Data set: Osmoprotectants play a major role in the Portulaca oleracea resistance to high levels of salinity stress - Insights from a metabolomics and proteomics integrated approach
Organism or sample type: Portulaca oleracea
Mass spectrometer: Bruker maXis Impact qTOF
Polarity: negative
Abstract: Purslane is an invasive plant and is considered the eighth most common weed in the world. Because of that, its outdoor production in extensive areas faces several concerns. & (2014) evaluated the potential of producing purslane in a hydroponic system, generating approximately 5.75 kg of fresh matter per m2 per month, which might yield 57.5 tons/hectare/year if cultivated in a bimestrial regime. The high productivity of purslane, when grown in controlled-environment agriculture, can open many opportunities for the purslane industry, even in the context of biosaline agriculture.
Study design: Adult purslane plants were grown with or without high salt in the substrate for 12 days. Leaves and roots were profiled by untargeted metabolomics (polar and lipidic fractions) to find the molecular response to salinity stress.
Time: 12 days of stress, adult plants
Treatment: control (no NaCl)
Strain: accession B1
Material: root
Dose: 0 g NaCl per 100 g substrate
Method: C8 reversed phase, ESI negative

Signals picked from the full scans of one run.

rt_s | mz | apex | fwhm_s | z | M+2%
4 | 657.9 | 1.6e3 | 4 | - | -
4 | 794.9 | 9.0e2 | 3 | - | -
5 | 725.9 | 1.6e3 | 2 | 1 | -
5 | 793.4 | 1.5e3 | 3 | - | -
5 | 179.0 | 5.0e2 | 3 | - | -
5 | 997.3 | 1.2e3 | 2 | - | -
5 | 895.8 | 1.1e3 | 3 | - | -
5 | 454.9 | 9.4e2 | 4 | - | -
5 | 316.9 | 1.1e5 | 4 | 1 | 1
5 | 181.0 | 1.9e4 | 4 | - | -
5 | 207.0 | 2.3e3 | 4 | - | -
6 | 249.0 | 8.5e4 | 4 | 1 | 1
6 | 113.0 | 7.9e4 | 4 | 1 | -
6 | 384.9 | 6.6e4 | 4 | 1 | 2
6 | 520.9 | 4.7e4 | 4 | 1 | -
6 | 996.8 | 7.6e3 | 3 | 1 | -
6 | 861.3 | 1.8e3 | 4 | - | -
6 | 963.3 | 1.6e3 | 3 | - | -
6 | 452.9 | 5.5e4 | 4 | 1 | -
6 | 588.9 | 4.0e4 | 4 | 1 | -
6 | 656.9 | 2.5e4 | 4 | - | -
6 | 928.8 | 9.8e3 | 3 | 1 | -
6 | 826.9 | 5.6e3 | 3 | 1 | -
6 | 894.8 | 5.4e3 | 3 | - | -
6 | 758.9 | 2.9e3 | 3 | - | -
6 | 895.3 | 2.1e3 | 3 | - | -
6 | 827.4 | 1.6e3 | 4 | - | -
6 | 658.9 | 9.6e2 | 3 | - | -
6 | 726.9 | 7.0e2 | 3 | - | -
6 | 724.9 | 2.2e4 | 4 | - | -
6 | 792.9 | 2.2e4 | 4 | 1 | -
6 | 860.8 | 1.6e4 | 3 | 1 | 5
6 | 962.8 | 4.6e3 | 3 | - | -
6 | 759.4 | 9.4e2 | 3 | - | -
10 | 235.9 | 7.0e2 | 5 | - | -
18 | 97.0 | 9.9e2 | 35 | - | -
20 | 113.0 | 6.4e2 | 4 | - | -
41 | 190.9 | 8.3e2 | 3 | - | -
44 | 501.9 | 2.3e3 | 2 | - | -
44 | 616.9 | 1.0e3 | 3 | 1 | -
44 | 388.9 | 2.8e3 | 3 | 1 | -
44 | 614.9 | 9.8e2 | 2 | - | -
44 | 116.0 | 7.9e2 | 2 | - | -
45 | 273.0 | 2.4e4 | 4 | 1 | 28
45 | 159.0 | 6.7e3 | 4 | 1 | 19
45 | 386.9 | 6.1e3 | 3 | 1 | -
45 | 500.9 | 4.9e3 | 3 | - | -
45 | 115.0 | 4.6e3 | 4 | - | -
45 | 502.9 | 3.8e3 | 3 | 1 | 20
45 | 501.9 | 3.6e3 | 2 | - | -
45 | 117.0 | 9.4e2 | 3 | - | -
45 | 615.9 | 7.4e2 | 2 | - | -
45 | 303.9 | 1.9e3 | 4 | - | -
45 | 131.0 | 1.9e3 | 4 | - | -
45 | 531.9 | 7.9e2 | 2 | - | -
45 | 276.0 | 1.4e3 | 4 | - | -
46 | 417.9 | 8.8e2 | 2 | - | -
46 | 304.9 | 7.7e2 | 3 | - | -
47 | 235.9 | 1.4e3 | 5 | - | -
48 | 227.0 | 1.6e3 | 1 | - | -
49 | 332.9 | 1.4e3 | 3 | - | -
50 | 280.9 | 6.1e3 | 3 | - | -
50 | 264.9 | 3.9e3 | 3 | - | -
50 | 249.0 | 1.4e3 | 3 | - | -
50 | 416.9 | 1.4e3 | 3 | - | -
50 | 500.8 | 1.3e3 | 3 | - | -
50 | 282.9 | 9.6e2 | 3 | - | -
50 | 684.7 | 7.8e2 | 1 | - | -
50 | 113.0 | 1.1e4 | 3 | - | -
50 | 348.9 | 3.8e3 | 3 | - | -
50 | 296.9 | 2.8e3 | 3 | - | -
50 | 432.9 | 2.5e3 | 3 | - | -
50 | 448.8 | 2.2e3 | 3 | - | -
50 | 516.8 | 1.8e3 | 3 | - | -
50 | 532.8 | 1.6e3 | 3 | - | -
50 | 181.0 | 1.6e3 | 3 | - | -
50 | 366.9 | 1.2e3 | 3 | - | -
50 | 600.8 | 1.0e3 | 2 | - | -
50 | 584.8 | 8.3e2 | 2 | - | -
50 | 129.0 | 7.8e3 | 3 | - | -
50 | 364.9 | 4.3e3 | 3 | - | -
50 | 212.9 | 1.1e3 | 3 | - | -
51 | 196.9 | 2.4e3 | 3 | - | -
51 | 298.9 | 9.9e2 | 2 | - | -
51 | 464.8 | 9.7e2 | 1 | - | -
51 | 450.8 | 7.8e2 | 2 | - | -
51 | 380.8 | 1.9e3 | 3 | - | -
52 | 207.0 | 2.3e3 | 5 | - | -
52 | 205.0 | 1.0e3 | 4 | - | -
53 | 177.0 | 7.8e2 | 3 | - | -
54 | 225.1 | 1.9e3 | 2 | - | -
55 | 104.0 | 1.3e3 | 2 | - | -
55 | 179.1 | 1.2e3 | 4 | - | -
55 | 284.1 | 7.9e2 | 1 | - | -
55 | 387.1 | 9.5e2 | 1 | - | -
55 | 341.1 | 2.5e3 | 3 | - | -
56 | 202.9 | 2.3e3 | 3 | - | -
56 | 132.0 | 1.2e3 | 2 | - | -
56 | 333.1 | 9.2e3 | 3 | 1 | -
56 | 259.0 | 2.6e3 | 4 | - | -
56 | 439.1 | 8.7e2 | 2 | - | -
57 | 79.0 | 1.3e4 | 3 | - | -
57 | 292.9 | 1.7e3 | 2 | - | -
59 | 195.1 | 1.8e3 | 4 | - | -
59 | 194.9 | 3.6e3 | 5 | - | -
60 | 99.0 | 1.5e3 | 4 | - | -
60 | 97.0 | 3.8e4 | 4 | - | -
60 | 187.0 | 2.3e3 | 4 | - | -
60 | 87.9 | 3.9e3 | 4 | - | -
60 | 231.9 | 1.8e3 | 4 | - | -
61 | 89.0 | 3.0e4 | 3 | 1 | -
61 | 187.9 | 1.9e3 | 4 | - | -
61 | 371.1 | 1.4e3 | 4 | - | -
61 | 277.0 | 1.2e3 | 3 | - | -
61 | 209.0 | 1.2e3 | 6 | - | -
61 | 245.0 | 1.4e3 | 4 | - | -
62 | 237.1 | 8.5e2 | 1 | - | -
63 | 223.0 | 7.5e2 | 3 | - | -
67 | 341.1 | 6.5e2 | 2 | - | -
67 | 387.1 | 1.1e3 | 2 | - | -
70 | 267.1 | 5.4e3 | 2 | - | -
71 | 179.1 | 1.3e4 | 3 | 1 | -
71 | 484.0 | 1.6e3 | 13 | - | -
71 | 521.2 | 4.0e3 | 2 | - | -
71 | 439.1 | 4.0e3 | 4 | - | -
71 | 565.0 | 1.1e3 | 3 | - | -
72 | 341.1 | 1.9e5 | 3 | 1 | 2
72 | 387.1 | 7.1e4 | 3 | 1 | 2
72 | 683.2 | 4.4e4 | 2 | 1 | 5
72 | 431.1 | 1.7e4 | 4 | 1 | -
72 | 729.2 | 3.8e3 | 2 | 1 | -
72 | 773.2 | 8.0e2 | 1 | - | -
72 | 781.2 | 7.9e2 | 3 | - | -
76 | 113.0 | 7.6e2 | 4 | - | -
81 | 377.1 | 1.4e3 | 12 | - | -
81 | 683.2 | 5.0e3 | 4 | 1 | -
87 | 289.0 | 9.0e2 | 3 | - | -
87 | 133.0 | 1.6e4 | 5 | - | -
87 | 115.0 | 5.5e3 | 6 | - | -
89 | 134.0 | 8.4e2 | 5 | - | -
90 | 191.0 | 8.7e2 | 4 | - | -
94 | 549.2 | 7.0e2 | 4 | - | -
96 | 281.1 | 6.4e2 | 3 | - | -
101 | 549.2 | 1.0e3 | 5 | - | -
102 | 503.2 | 9.0e2 | 3 | - | -
112 | 89.0 | 9.7e2 | 3 | - | -
155 | 191.0 | 1.1e4 | 7 | 1 | -
155 | 111.0 | 2.6e3 | 7 | - | -
155 | 405.0 | 8.7e2 | 4 | - | -
156 | 87.0 | 7.4e2 | 5 | - | -
164 | 97.0 | 7.3e2 | 7 | - | -
165 | 203.0 | 8.1e3 | 8 | 1 | -
166 | 225.0 | 7.2e2 | 7 | - | -
250 | 97.0 | 7.4e2 | 114 | - | -
380 | 425.0 | 8.0e2 | 3 | - | -
383 | 197.0 | 6.6e2 | 2 | - | -
387 | 439.1 | 8.2e2 | 2 | - | -
388 | 153.1 | 4.3e3 | 3 | - | -
389 | 317.1 | 8.8e2 | 7 | - | -
392 | 631.2 | 1.4e3 | 3 | - | -
393 | 315.1 | 4.3e4 | 4 | 1 | -
393 | 351.1 | 1.9e3 | 4 | - | -
393 | 353.1 | 7.5e2 | 2 | - | -
394 | 383.1 | 1.6e3 | 8 | - | -
397 | 113.0 | 8.0e2 | 136 | - | -
402 | 153.1 | 1.6e3 | 8 | - | -
403 | 209.0 | 7.9e2 | 20 | - | -
404 | 298.1 | 1.0e3 | 3 | - | -
408 | 113.0 | 6.7e2 | 13 | - | -
409 | 409.2 | 7.8e2 | 3 | - | -
412 | 153.1 | 1.4e3 | 4 | - | -
414 | 313.1 | 8.3e2 | 4 | - | -
416 | 203.1 | 2.0e3 | 4 | - | -
421 | 409.2 | 6.4e2 | 3 | - | -
421 | 113.0 | 8.4e2 | 3 | - | -
422 | 284.1 | 4.2e3 | 4 | 1 | -
423 | 270.1 | 7.3e2 | 2 | - | -
432 | 355.1 | 8.4e2 | 3 | - | -
434 | 113.0 | 9.7e2 | 41 | - | -
441 | 357.1 | 7.8e2 | 3 | - | -
446 | 407.1 | 1.4e3 | 4 | - | -
452 | 348.1 | 1.2e4 | 3 | 1 | 8
452 | 304.1 | 4.5e3 | 4 | 1 | -
452 | 207.1 | 1.8e4 | 4 | 1 | 3
453 | 416.1 | 1.6e3 | 4 | - | -
462 | 355.1 | 8.6e2 | 2 | - | -
467 | 113.0 | 8.5e2 | 6 | - | -
469 | 165.0 | 1.3e3 | 13 | - | -
471 | 121.0 | 1.1e3 | 14 | - | -
477 | 179.0 | 6.4e2 | 2 | - | -
519 | 206.1 | 1.6e3 | 4 | - | -
528 | 581.2 | 9.7e2 | 3 | - | -
530 | 611.2 | 6.1e2 | 4 | - | -
535 | 521.2 | 2.5e3 | 4 | 1 | -
546 | 175.0 | 7.4e2 | 2 | - | -
577 | 187.1 | 1.3e3 | 5 | - | -
581 | 337.1 | 9.0e2 | 3 | - | -
607 | 235.9 | 6.5e2 | 3 | - | -
613 | 175.0 | 7.7e2 | 6 | - | -
618 | 175.0 | 6.8e2 | 5 | - | -
629 | 241.1 | 3.2e3 | 5 | - | -
630 | 263.1 | 7.1e2 | 4 | - | -
638 | 175.0 | 6.4e2 | 2 | - | -
643 | 235.9 | 8.1e2 | 18 | - | -
647 | 175.0 | 5.9e2 | 5 | - | -
652 | 116.9 | 5.7e2 | 4 | - | -
654 | 175.0 | 6.8e2 | 5 | - | -
660 | 175.0 | 8.7e2 | 7 | - | -
664 | 190.9 | 5.7e2 | 4 | - | -
669 | 190.9 | 5.2e2 | 2 | - | -
670 | 355.2 | 9.0e2 | 4 | - | -
672 | 175.0 | 7.2e2 | 16 | - | -
674 | 325.2 | 6.0e2 | 3 | - | -
685 | 190.9 | 6.5e2 | 5 | - | -
688 | 175.0 | 6.8e2 | 5 | - | -
692 | 190.9 | 5.1e2 | 3 | - | -
697 | 242.2 | 2.8e3 | 5 | - | -
703 | 329.2 | 7.0e2 | 3 | - | -
705 | 190.9 | 7.7e2 | 9 | - | -
714 | 175.0 | 8.8e2 | 11 | - | -
724 | 235.9 | 1.0e3 | 91 | - | -
726 | 190.9 | 6.8e2 | 4 | - | -
734 | 190.9 | 6.1e2 | 4 | - | -
734 | 311.2 | 5.0e2 | 3 | - | -
736 | 190.9 | 7.6e2 | 3 | - | -
738 | 146.9 | 5.0e2 | 5 | - | -
742 | 297.2 | 1.9e3 | 24 | - | -
742 | 190.9 | 6.4e2 | 2 | - | -
744 | 235.9 | 7.4e2 | 5 | - | -
747 | 190.9 | 6.7e2 | 2 | - | -
748 | 235.9 | 7.0e2 | 7 | - | -
750 | 146.9 | 4.9e2 | 2 | - | -
758 | 235.9 | 6.8e2 | 11 | - | -
764 | 190.9 | 7.2e2 | 9 | - | -
765 | 325.2 | 2.3e3 | 121 | - | -
765 | 175.0 | 8.2e2 | 16 | - | -
769 | 243.2 | 1.1e3 | 3 | - | -
774 | 190.9 | 8.0e2 | 10 | - | -
776 | 235.9 | 6.8e2 | 8 | - | -
784 | 235.9 | 6.4e2 | 7 | - | -
785 | 175.0 | 6.8e2 | 4 | - | -
791 | 297.2 | 7.2e2 | 10 | - | -
794 | 190.9 | 7.3e2 | 4 | - | -
794 | 321.1 | 3.8e4 | 4 | 1 | -
794 | 389.1 | 2.3e3 | 5 | - | -
794 | 175.0 | 5.3e2 | 6 | - | -
795 | 277.1 | 6.3e3 | 5 | 1 | -
799 | 99.9 | 6.8e2 | 6 | - | -
799 | 175.0 | 6.4e2 | 3 | - | -
802 | 146.9 | 6.5e2 | 4 | - | -
805 | 190.9 | 6.8e2 | 3 | - | -
806 | 297.2 | 7.8e2 | 8 | - | -
808 | 175.0 | 5.6e2 | 5 | - | -
811 | 309.2 | 1.1e3 | 18 | - | -
812 | 192.9 | 5.6e2 | 2 | - | -
813 | 175.0 | 6.8e2 | 3 | - | -
817 | 149.0 | 7.2e2 | 3 | - | -
817 | 249.2 | 5.8e2 | 2 | - | -
817 | 321.1 | 2.7e4 | 4 | 1 | 2
817 | 277.1 | 1.7e3 | 5 | - | -
817 | 389.1 | 1.5e3 | 5 | - | -
821 | 192.9 | 5.7e2 | 2 | - | -
822 | 190.9 | 5.6e2 | 3 | - | -
826 | 297.2 | 7.3e2 | 19 | - | -
826 | 146.9 | 5.8e2 | 3 | - | -
830 | 89.0 | 6.0e2 | 2 | - | -
836 | 311.2 | 2.1e4 | 27 | - | -
837 | 379.2 | 1.2e3 | 22 | - | -
839 | 114.9 | 6.5e2 | 7 | - | -
841 | 297.2 | 8.9e2 | 8 | - | -
841 | 90.9 | 6.5e2 | 2 | - | -
843 | 297.2 | 7.3e2 | 1 | - | -
844 | 90.9 | 8.2e2 | 9 | - | -
844 | 322.1 | 8.0e2 | 9 | - | -
845 | 89.0 | 6.6e2 | 5 | - | -
846 | 312.2 | 3.3e3 | 26 | 1 | -
846 | 192.9 | 8.5e2 | 8 | - | -
848 | 326.2 | 6.0e2 | 3 | - | -
849 | 297.2 | 7.4e2 | 5 | - | -
850 | 114.9 | 7.3e2 | 4 | - | -
851 | 389.1 | 1.3e3 | 7 | - | -
853 | 423.1 | 1.6e3 | 8 | - | -
853 | 462.1 | 7.9e2 | 7 | - | -
853 | 216.9 | 7.2e2 | 9 | - | -
853 | 665.3 | 2.4e3 | 5 | 1 | -
853 | 461.1 | 1.6e3 | 9 | - | -
853 | 321.1 | 2.6e5 | 5 | 1 | 2
853 | 121.0 | 1.3e3 | 5 | - | -
854 | 277.1 | 8.0e4 | 5 | 1 | 1
854 | 421.1 | 7.9e3 | 5 | 1 | -
854 | 233.2 | 6.5e2 | 3 | - | -
854 | 427.1 | 7.7e2 | 7 | - | -
854 | 411.1 | 1.5e3 | 10 | - | -
855 | 89.0 | 5.1e2 | 4 | - | -
861 | 118.9 | 6.8e2 | 3 | - | -
864 | 421.1 | 6.4e2 | 2 | - | -
865 | 192.9 | 1.4e3 | 29 | - | -
866 | 146.9 | 7.7e2 | 33 | - | -
876 | 132.9 | 8.4e2 | 4 | - | -
879 | 326.2 | 6.3e2 | 2 | - | -
879 | 379.2 | 1.0e3 | 32 | - | -
880 | 353.2 | 6.8e2 | 3 | - | -
880 | 291.2 | 3.1e3 | 7 | - | -
881 | 292.2 | 7.2e2 | 1 | - | -
882 | 359.1 | 8.8e2 | 4 | - | -
887 | 90.9 | 1.2e3 | 6 | - | -
889 | 407.2 | 6.5e2 | 3 | - | -
892 | 113.9 | 6.4e2 | 2 | - | -
895 | 277.1 | 2.6e3 | 8 | - | -
896 | 353.2 | 5.8e2 | 4 | - | -
899 | 118.9 | 7.8e2 | 20 | - | -
901 | 305.2 | 3.6e4 | 6 | 1 | -
901 | 373.2 | 5.4e3 | 7 | 1 | -
901 | 445.1 | 8.6e2 | 7 | - | -
902 | 307.2 | 7.3e2 | 4 | - | -
903 | 216.9 | 7.4e2 | 5 | - | -
905 | 184.9 | 7.9e2 | 5 | - | -
906 | 256.8 | 6.8e2 | 3 | - | -
909 | 184.9 | 8.3e2 | 17 | - | -
912 | 256.8 | 5.8e2 | 6 | - | -
914 | 114.9 | 1.2e3 | 96 | - | -
914 | 387.2 | 6.1e2 | 3 | - | -
914 | 299.3 | 1.0e3 | 8 | - | -
915 | 319.2 | 3.0e3 | 6 | - | -
916 | 117.9 | 2.3e3 | 70 | - | -
919 | 118.9 | 7.5e2 | 5 | - | -
922 | 165.0 | 9.7e2 | 6 | - | -
924 | 100.9 | 1.7e3 | 27 | - | -
925 | 116.9 | 2.1e4 | 97 | - | -
925 | 340.2 | 1.9e3 | 125 | - | -
926 | 113.9 | 2.0e3 | 58 | - | -
926 | 393.2 | 6.0e2 | 3 | - | -
927 | 97.9 | 5.8e2 | 3 | - | -
927 | 200.9 | 8.7e2 | 10 | - | -
928 | 341.2 | 6.8e2 | 11 | - | -
928 | 379.2 | 6.2e2 | 4 | - | -
931 | 434.3 | 6.9e2 | 11 | - | -
933 | 312.8 | 7.4e2 | 3 | - | -
936 | 115.9 | 4.6e4 | 68 | - | -
937 | 165.0 | 8.9e2 | 11 | - | -
937 | 113.0 | 6.1e3 | 31 | - | -
938 | 265.1 | 6.5e2 | 4 | - | -
940 | 144.9 | 7.4e3 | 28 | - | -
940 | 99.9 | 8.1e3 | 68 | - | -
942 | 265.1 | 7.2e2 | 7 | - | -
943 | 121.0 | 5.6e2 | 5 | - | -
943 | 339.2 | 9.2e3 | 135 | - | -
943 | 132.9 | 2.4e3 | 56 | - | -
944 | 144.9 | 7.3e3 | 49 | - | -
944 | 160.9 | 8.0e2 | 18 | - | -
944 | 379.2 | 6.2e2 | 3 | - | -
944 | 322.1 | 1.0e3 | 115 | - | -
945 | 121.0 | 6.1e2 | 1 | - | -
946 | 212.9 | 7.6e2 | 40 | - | -
947 | 145.9 | 1.2e3 | 41 | - | -
948 | 455.3 | 1.0e3 | 3 | - | -
948 | 409.2 | 8.8e2 | 4 | - | -
949 | 305.2 | 5.8e2 | 4 | - | -
949 | 184.9 | 5.6e2 | 3 | - | -
950 | 379.2 | 6.6e2 | 3 | - | -
950 | 157.0 | 8.4e2 | 8 | - | -
952 | 459.3 | 7.8e2 | 4 | - | -
952 | 200.9 | 6.9e2 | 4 | - | -
954 | 265.1 | 5.6e2 | 1 | - | -
955 | 312.8 | 7.2e2 | 3 | - | -
955 | 434.3 | 5.6e2 | 7 | - | -
959 | 316.9 | 6.6e2 | 7 | - | -
959 | 121.0 | 7.4e2 | 15 | - | -
960 | 397.2 | 8.6e2 | 16 | - | -
962 | 160.9 | 8.4e2 | 7 | - | -
963 | 157.0 | 5.1e2 | 2 | - | -
964 | 421.2 | 2.3e3 | 21 | - | -
966 | 89.0 | 2.7e3 | 93 | - | -
966 | 361.2 | 9.2e2 | 11 | - | -
966 | 434.3 | 6.6e2 | 4 | - | -
966 | 160.9 | 6.2e2 | 3 | - | -
967 | 305.2 | 5.7e2 | 3 | - | -
967 | 422.2 | 7.6e2 | 5 | - | -
968 | 293.2 | 5.3e3 | 19 | - | -
969 | 121.0 | 7.6e2 | 12 | - | -
970 | 265.1 | 8.5e2 | 18 | - | -
971 | 294.2 | 1.0e3 | 14 | - | -
971 | 305.2 | 5.6e2 | 3 | - | -
973 | 165.0 | 1.4e3 | 48 | - | -
977 | 367.3 | 8.3e2 | 5 | - | -
978 | 434.3 | 5.0e2 | 1 | - | -
978 | 323.2 | 8.6e2 | 15 | - | -
982 | 103.0 | 8.1e2 | 10 | - | -
983 | 316.9 | 7.4e2 | 12 | - | -
985 | 160.9 | 9.5e2 | 4 | - | -
987 | 121.0 | 7.9e2 | 10 | - | -
988 | 145.9 | 7.4e2 | 10 | - | -
988 | 181.0 | 1.3e3 | 65 | - | -
988 | 84.0 | 1.4e3 | 93 | - | -
989 | 379.2 | 8.2e2 | 48 | - | -
989 | 160.9 | 6.0e2 | 2 | - | -
990 | 103.0 | 6.3e2 | 5 | - | -
991 | 407.2 | 1.3e3 | 78 | - | -
991 | 157.0 | 7.4e2 | 8 | - | -
994 | 121.0 | 7.4e2 | 3 | - | -
